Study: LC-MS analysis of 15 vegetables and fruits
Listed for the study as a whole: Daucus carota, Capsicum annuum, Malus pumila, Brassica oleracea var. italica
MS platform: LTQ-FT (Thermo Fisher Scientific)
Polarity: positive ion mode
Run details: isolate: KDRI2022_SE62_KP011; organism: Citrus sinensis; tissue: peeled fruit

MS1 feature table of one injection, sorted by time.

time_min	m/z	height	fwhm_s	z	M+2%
83.64	287.650	1.6e4	18	-	-
83.64	509.341	1.4e4	42	-	-
83.64	329.288	1.2e4	129	-	-
83.70	964.822	3.7e4	63	-	-
83.70	562.071	1.4e4	93	-	-
83.70	271.188	1.2e4	169	-	-
83.70	346.282	8.1e3	65	-	-
83.76	751.772	2.1e4	78	-	-
83.95	745.542	1.1e4	37	-	-
84.02	423.273	1.8e4	22	-	-
84.16	595.288	7.9e4	41	1	-
84.16	577.271	1.4e4	31	-	-
84.40	751.771	1.6e4	159	-	-
84.44	339.289	2.3e4	38	-	-
84.44	492.283	8.0e3	38	-	-
84.51	373.241	6.1e3	46	-	-
84.58	346.285	7.4e3	38	-	-
84.58	283.263	6.2e3	19	-	-
84.79	399.258	9.1e3	36	-	-
84.79	216.123	8.2e3	55	-	-
84.93	323.240	1.5e4	116	-	-
84.93	354.319	6.1e3	28	-	-
84.93	285.223	5.3e3	23	-	-
84.98	639.552	1.4e4	38	-	-
84.98	279.231	5.2e3	33	-	-
85.10	964.827	2.3e4	25	-	-
85.10	419.132	2.0e4	24	-	-
85.10	741.520	1.4e4	101	-	-
85.18	325.255	1.1e4	50	-	-
85.18	671.545	7.3e3	17	-	-
85.24	508.339	5.5e4	35	1	-
85.24	299.240	9.8e3	72	-	-
85.24	397.219	9.7e3	34	-	-
85.32	847.059	1.3e4	58	-	-
85.32	344.269	5.7e3	26	-	-
85.40	372.275	1.5e4	50	-	-
85.61	520.340	1.2e5	50	1	-
85.61	534.359	2.3e4	33	-	-
85.61	539.319	1.8e4	19	-	-
85.61	512.282	9.4e3	77	-	-
